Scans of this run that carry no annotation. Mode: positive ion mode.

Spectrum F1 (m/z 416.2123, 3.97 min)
{"mz": [207.067, 165.055, 251.092, 107.049, 357.134, 121.028, 211.076, 192.045, 239.069, 166.058, 256.076, 252.091, 270.089, 208.078, 358.136, 73.029, 209.059, 253.091, 236.106, 313.109, 93.069, 225.093, 174.032, 96.050], "rel_int": [100, 88, 54, 38, 34, 31, 31, 22, 15, 13, 12, 10, 9, 8, 8, 7, 6, 6, 6, 6, 5, 5, 4, 4]}

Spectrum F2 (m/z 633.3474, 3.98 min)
{"mz": [633.339, 631.328, 541.383, 630.323, 437.239, 133.085, 177.113, 482.281, 631.423, 611.277, 428.289, 171.103, 524.368, 304.185, 609.572, 630.824, 481.256], "rel_int": [100, 18, 14, 12, 9, 9, 8, 6, 6, 6, 5, 5, 5, 5, 5, 4, 4]}

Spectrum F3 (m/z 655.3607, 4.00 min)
{"mz": [652.345, 133.085, 653.329, 652.406, 177.113, 652.856, 393.206, 327.201, 525.324, 215.147, 89.060, 217.111, 185.165, 502.230, 624.237, 562.130, 635.350], "rel_int": [100, 80, 65, 60, 52, 51, 45, 44, 41, 38, 37, 37, 34, 34, 34, 33, 33]}

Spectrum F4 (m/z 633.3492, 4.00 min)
{"mz": [175.099, 622.841, 630.323, 630.826, 131.072, 287.153, 481.278, 630.427, 305.155, 158.093, 133.092], "rel_int": [100, 100, 95, 85, 81, 75, 74, 72, 62, 60, 59]}

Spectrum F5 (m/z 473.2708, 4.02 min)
{"mz": [165.092, 181.087, 397.212, 247.145, 229.156, 319.167, 471.251, 150.067, 70.065, 415.224, 120.082, 399.229, 245.129, 437.244, 179.101, 164.073, 398.214, 455.252, 346.110, 355.262, 166.093, 235.147, 230.158, 473.273, 191.108, 248.147, 367.181, 172.077, 456.254, 299.137, 72.081, 140.067, 320.170, 153.091, 321.161, 166.066], "rel_int": [100, 98, 39, 38, 27, 23, 19, 17, 17, 16, 15, 15, 14, 12, 12, 11, 11, 10, 10, 10, 10, 10, 10, 9, 9, 8, 7, 7, 7, 7, 7, 6, 6, 6, 6, 6]}

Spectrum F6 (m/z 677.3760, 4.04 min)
{"mz": [133.087, 674.864, 674.367, 177.111, 666.372, 667.378, 393.209, 327.196, 659.241, 483.064, 89.065], "rel_int": [100, 57, 43, 41, 36, 31, 30, 29, 26, 24, 24]}

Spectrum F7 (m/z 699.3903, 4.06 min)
{"mz": [133.088, 696.875, 644.006, 691.288, 375.202, 89.060, 349.182, 481.265, 696.372, 697.360, 397.229, 562.157, 674.345], "rel_int": [100, 37, 33, 32, 31, 24, 23, 22, 22, 19, 19, 18, 18]}

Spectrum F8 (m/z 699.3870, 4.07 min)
{"mz": [699.378, 133.086, 177.115, 696.871, 644.012, 696.368, 697.360, 305.158, 89.061, 166.093, 588.376, 525.292, 287.148, 475.292], "rel_int": [100, 16, 13, 12, 11, 10, 8, 7, 7, 5, 5, 4, 4, 4]}

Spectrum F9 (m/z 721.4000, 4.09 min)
{"mz": [721.390, 718.383, 133.085, 89.059, 144.077, 481.257, 525.298, 215.101, 600.612, 644.437, 504.306, 482.257, 701.721], "rel_int": [100, 14, 12, 8, 8, 7, 6, 6, 6, 6, 5, 5, 5]}

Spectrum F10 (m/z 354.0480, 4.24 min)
{"mz": [273.079, 272.073, 105.033, 274.083, 245.061, 217.090, 244.073, 305.070, 290.081, 325.035, 217.067, 218.090, 308.039, 109.103, 226.015, 106.039, 261.083, 137.092, 216.079, 309.036, 336.022, 283.090], "rel_int": [100, 92, 88, 47, 40, 33, 24, 18, 15, 14, 14, 13, 13, 11, 11, 11, 10, 10, 10, 10, 10, 10]}

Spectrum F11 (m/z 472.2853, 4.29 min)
{"mz": [348.205, 472.284, 349.208, 207.113, 331.207, 330.193, 165.094, 347.200, 454.271, 329.185, 166.092, 470.272, 208.118, 311.172, 141.070, 350.210, 121.067, 288.184, 299.155, 428.010, 120.082], "rel_int": [100, 33, 25, 24, 15, 15, 14, 10, 9, 9, 7, 7, 6, 5, 5, 5, 4, 4, 4, 4, 4]}

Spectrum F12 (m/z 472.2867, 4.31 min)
{"mz": [348.204, 472.281, 330.192, 207.114, 349.209, 347.194, 454.268, 331.204, 110.071, 166.088, 156.078, 329.188, 470.272, 350.215, 192.098, 409.996, 137.062, 179.104, 165.093, 105.071, 470.315, 177.087, 225.068, 178.089, 147.124], "rel_int": [100, 26, 22, 22, 17, 10, 9, 6, 6, 5, 5, 5, 4, 4, 3, 3, 3, 3, 3, 3, 3, 2, 2, 2, 2]}

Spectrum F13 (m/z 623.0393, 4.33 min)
{"mz": [623.032, 540.007, 477.989, 558.017, 475.994, 393.971, 455.984, 415.973, 413.976, 331.954, 351.959, 541.009, 125.992, 269.939, 457.995, 478.992], "rel_int": [100, 90, 36, 32, 17, 16, 13, 10, 9, 8, 8, 7, 6, 6, 5, 4]}

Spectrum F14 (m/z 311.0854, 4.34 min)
{"mz": [156.077, 108.044, 92.051, 156.012, 154.062, 173.059, 245.104, 155.070, 109.049, 127.050, 229.070, 258.075, 65.039, 125.060, 141.052, 93.052, 218.024, 139.040, 80.050, 120.055, 157.077, 124.054, 108.074, 170.056, 145.062, 110.060, 123.084, 80.946], "rel_int": [100, 49, 30, 25, 14, 12, 9, 7, 6, 5, 5, 4, 4, 4, 4, 4, 3, 3, 3, 3, 3, 3, 2, 2, 2, 2, 2, 2]}

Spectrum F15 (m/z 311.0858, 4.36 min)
{"mz": [156.077, 108.045, 92.050, 156.010, 154.063, 141.054, 173.059, 155.068, 125.059, 65.039, 109.049, 127.050, 245.105, 93.054, 157.081, 218.024, 311.085, 124.051, 230.080, 139.040, 126.066, 99.055, 111.020, 173.083, 80.049, 113.058, 110.060, 174.056, 113.033, 123.081, 247.099, 91.054, 158.013, 94.065, 172.049, 142.057], "rel_int": [100, 61, 44, 19, 19, 15, 11, 8, 8, 6, 6, 6, 5, 5, 4, 4, 4, 4, 3, 3, 3, 2, 2, 2, 2, 2, 2, 2, 2, 2, 1, 1, 1, 1, 1, 1]}

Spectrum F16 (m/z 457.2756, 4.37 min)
{"mz": [165.092, 305.186, 457.270, 150.067, 166.095, 306.193, 263.145, 220.095, 151.074, 133.068, 153.054, 262.157, 107.049, 278.119, 202.124, 165.966, 175.076, 134.076, 121.066, 179.070, 167.098, 119.045, 354.905, 297.094, 235.133], "rel_int": [100, 24, 21, 16, 13, 5, 4, 3, 3, 2, 2, 2, 2, 2, 2, 2, 2, 2, 2, 2, 2, 2, 2, 1, 1]}

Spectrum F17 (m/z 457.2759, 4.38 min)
{"mz": [165.092, 457.271, 305.186, 150.068, 166.095, 262.143, 263.138, 134.075, 325.171, 167.098, 105.068, 147.045, 264.150, 103.055, 188.070, 123.048, 135.080, 306.196, 135.045, 137.059, 326.172, 123.081, 96.080, 283.118, 133.065, 107.048, 234.115], "rel_int": [100, 27, 19, 18, 16, 5, 5, 4, 4, 3, 3, 3, 3, 3, 3, 2, 2, 2, 2, 2, 2, 2, 2, 2, 2, 2, 2]}

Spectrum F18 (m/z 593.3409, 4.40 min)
{"mz": [343.166, 344.173, 591.317, 593.333, 468.248, 345.177, 469.256, 467.241, 466.233, 470.258, 346.179], "rel_int": [100, 60, 17, 14, 10, 10, 8, 7, 7, 2, 1]}

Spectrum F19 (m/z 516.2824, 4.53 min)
{"mz": [516.278, 396.326, 397.330, 238.048, 209.078, 514.271, 206.084], "rel_int": [100, 29, 11, 8, 7, 5, 5]}

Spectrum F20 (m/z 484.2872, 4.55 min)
{"mz": [484.281, 196.096, 453.257, 452.259, 424.225, 237.120, 426.199, 221.128, 252.152, 136.070, 222.136, 236.153, 129.077, 219.119, 224.118, 467.278], "rel_int": [100, 20, 12, 12, 11, 9, 8, 8, 7, 6, 5, 5, 5, 5, 5, 5]}

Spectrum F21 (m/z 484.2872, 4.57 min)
{"mz": [484.282, 452.250, 424.225, 196.097, 219.111, 237.125, 425.230, 453.256, 252.151, 426.203, 221.130, 442.228, 235.148, 467.277, 441.229, 291.199, 193.095, 253.154, 289.191, 468.291, 454.265, 191.123, 222.144, 219.138, 177.099, 223.106, 180.101, 141.053], "rel_int": [100, 19, 18, 14, 12, 11, 11, 9, 9, 8, 8, 7, 7, 7, 6, 5, 5, 5, 5, 5, 5, 4, 4, 4, 4, 4, 4, 4]}

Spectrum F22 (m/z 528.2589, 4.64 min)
{"mz": [238.054, 291.208, 449.240, 196.043, 164.017, 173.057, 260.164, 292.214, 239.056, 207.035, 450.244, 240.051, 248.154, 165.022, 110.095, 295.168, 209.075], "rel_int": [100, 56, 24, 24, 15, 13, 12, 12, 11, 10, 9, 4, 4, 4, 3, 3, 3]}

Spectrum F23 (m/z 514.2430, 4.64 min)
{"mz": [238.054, 164.018, 514.237, 277.191, 196.043, 260.167, 239.060, 240.051, 278.189, 165.019, 207.034, 235.146, 228.113, 277.232, 414.270, 326.168], "rel_int": [100, 39, 37, 35, 27, 14, 10, 6, 6, 5, 4, 3, 3, 3, 3, 3]}

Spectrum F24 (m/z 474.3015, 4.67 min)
{"mz": [180.103, 303.170, 181.106, 124.076, 304.172, 154.122, 172.133, 197.081, 182.108, 125.078, 179.071, 343.172], "rel_int": [100, 17, 16, 13, 8, 7, 6, 6, 5, 5, 4, 4]}

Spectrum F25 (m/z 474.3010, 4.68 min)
{"mz": [180.103, 303.170, 124.077, 172.134, 120.089, 125.082, 80.949], "rel_int": [100, 22, 21, 8, 6, 5, 5]}

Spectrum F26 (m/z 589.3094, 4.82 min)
{"mz": [464.218, 465.227, 466.232, 467.241, 421.242, 299.142, 348.210, 392.197, 346.191, 406.217, 349.210, 447.221, 343.163, 407.222, 450.202, 422.235, 405.204, 468.237, 207.140, 419.217, 167.099, 374.184, 301.155, 333.198, 448.221, 302.160, 331.178, 496.224, 467.118, 305.139, 347.203], "rel_int": [100, 88, 65, 27, 26, 20, 19, 13, 12, 11, 8, 7, 7, 6, 5, 5, 5, 4, 4, 4, 4, 3, 3, 3, 3, 3, 3, 3, 3, 3, 3]}

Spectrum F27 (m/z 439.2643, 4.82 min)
{"mz": [165.091, 151.076, 303.206, 439.259, 150.069, 166.094, 304.210, 133.061, 91.056, 152.080, 261.159, 179.105, 260.161, 123.080, 135.078, 105.072, 177.088, 204.099], "rel_int": [100, 29, 17, 11, 10, 10, 9, 7, 7, 6, 6, 5, 5, 4, 4, 4, 4, 4]}

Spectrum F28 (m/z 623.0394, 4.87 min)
{"mz": [623.031, 540.005, 477.989, 558.018, 475.995, 455.990, 415.971, 393.971, 413.975, 541.007, 331.956, 395.965, 559.015, 457.983, 477.000, 291.940, 353.954], "rel_int": [100, 84, 30, 19, 17, 13, 12, 10, 8, 8, 6, 5, 4, 4, 4, 4, 4]}

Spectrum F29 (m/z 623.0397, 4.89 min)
{"mz": [623.032, 540.005, 477.989, 558.017, 475.994, 455.989, 393.970, 415.974, 541.007, 413.980, 331.954, 333.949, 559.018, 351.960, 289.941, 125.992, 478.991, 411.989, 371.969], "rel_int": [100, 89, 31, 30, 17, 15, 13, 13, 11, 10, 7, 5, 5, 4, 4, 4, 4, 4, 4]}

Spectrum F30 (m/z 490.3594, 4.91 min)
{"mz": [430.333, 273.222, 431.335, 412.322, 383.295, 490.354, 161.133, 255.213, 472.340, 413.326, 274.226, 384.297, 121.066, 165.092, 256.215, 178.123, 161.097, 473.348, 145.101, 147.119, 432.338, 121.102, 110.062, 138.091, 156.104, 100.076, 135.115, 160.118, 159.119, 394.310, 401.303, 140.106, 162.136, 70.064, 179.105, 187.147], "rel_int": [100, 66, 42, 38, 33, 32, 19, 18, 16, 13, 13, 12, 9, 9, 7, 6, 5, 5, 4, 4, 4, 4, 4, 4, 3, 3, 3, 2, 2, 2, 2, 2, 2, 2, 2, 2]}

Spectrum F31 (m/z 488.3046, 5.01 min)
{"mz": [488.299, 413.267, 470.291, 430.332, 412.310, 273.228, 431.286, 161.131, 471.283, 452.274, 414.273, 121.066, 211.179, 203.031, 166.058, 148.075, 80.946], "rel_int": [100, 12, 10, 4, 3, 3, 2, 2, 2, 2, 2, 2, 2, 2, 1, 1, 1]}

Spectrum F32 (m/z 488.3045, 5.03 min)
{"mz": [488.297, 413.269, 414.268, 470.285, 273.228, 471.296, 137.058, 98.020, 430.342, 336.111], "rel_int": [100, 16, 8, 7, 6, 5, 4, 4, 4, 3]}

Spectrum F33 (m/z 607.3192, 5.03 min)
{"mz": [166.086, 148.077, 291.172, 273.163, 510.283, 180.101, 357.148, 303.171, 80.947, 287.137, 168.101, 149.080, 140.067, 292.175, 441.233, 107.087, 409.199, 304.168, 372.068, 305.148], "rel_int": [100, 27, 24, 21, 16, 16, 8, 7, 7, 6, 6, 6, 5, 5, 5, 5, 5, 5, 5, 5]}

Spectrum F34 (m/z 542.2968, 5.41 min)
{"mz": [162.114, 163.118, 339.176, 483.212, 381.185, 278.162, 123.040, 179.071, 357.088], "rel_int": [100, 11, 10, 9, 7, 6, 5, 4, 4]}

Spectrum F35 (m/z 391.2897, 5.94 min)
{"mz": [145.102, 309.258, 355.264, 199.150, 213.164, 149.133, 215.181, 201.165, 147.117, 159.118, 107.086, 310.262, 133.101, 161.134, 119.087, 227.180, 105.070, 337.254, 173.134, 131.086, 185.133, 121.102, 109.103, 95.086, 245.155, 93.070, 157.102, 187.149, 171.118, 146.105, 81.070, 227.144, 319.244, 356.268, 200.153, 143.087], "rel_int": [100, 94, 36, 33, 31, 31, 25, 25, 24, 23, 23, 22, 21, 21, 20, 19, 17, 16, 15, 15, 15, 15, 15, 14, 12, 11, 11, 10, 10, 10, 10, 10, 10, 9, 9, 9]}

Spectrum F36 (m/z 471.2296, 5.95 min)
{"mz": [435.247, 436.250, 413.263, 429.235, 411.229, 121.062], "rel_int": [100, 29, 13, 9, 8, 5]}

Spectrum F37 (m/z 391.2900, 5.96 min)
{"mz": [145.102, 309.259, 199.151, 213.166, 355.264, 201.165, 215.180, 310.261, 107.086, 147.118, 149.133, 227.181, 119.086, 133.102, 95.086, 159.117, 121.100, 337.253, 131.086, 109.102, 319.241, 105.070, 157.102, 171.118, 161.135, 93.070, 185.135, 187.148, 135.117, 173.133, 163.149, 245.154, 146.105, 200.152, 356.268, 227.144], "rel_int": [100, 85, 38, 33, 31, 30, 29, 28, 25, 25, 22, 21, 19, 19, 19, 18, 16, 16, 15, 15, 14, 14, 13, 13, 13, 13, 12, 11, 11, 10, 10, 10, 9, 9, 9, 8]}

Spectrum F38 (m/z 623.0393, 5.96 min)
{"mz": [623.032, 540.008, 558.017, 477.989, 455.987, 393.974, 541.013, 415.971, 475.991, 331.956, 413.976, 395.970, 125.991, 457.984], "rel_int": [100, 75, 21, 19, 12, 11, 9, 7, 7, 7, 5, 5, 4, 4]}

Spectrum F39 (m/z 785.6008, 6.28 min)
{"mz": [357.280, 358.282, 339.272, 375.289, 359.280, 340.274, 376.291, 125.022, 175.153, 123.042, 519.267, 243.208, 181.121, 189.136, 549.155, 177.165, 394.194, 501.168], "rel_int": [100, 24, 12, 6, 4, 4, 3, 3, 2, 2, 2, 2, 2, 2, 2, 2, 2, 2]}

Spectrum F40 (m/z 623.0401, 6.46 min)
{"mz": [540.007, 477.991, 558.016, 393.968, 455.986, 475.996, 413.976, 415.973, 541.008, 351.962, 289.945, 269.936, 457.984, 204.975], "rel_int": [100, 40, 27, 18, 17, 17, 15, 12, 11, 6, 5, 5, 5, 5]}

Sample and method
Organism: Homo sapiens
Instrument: maXis
Clinical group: Crohn's disease
Material: feces
Project: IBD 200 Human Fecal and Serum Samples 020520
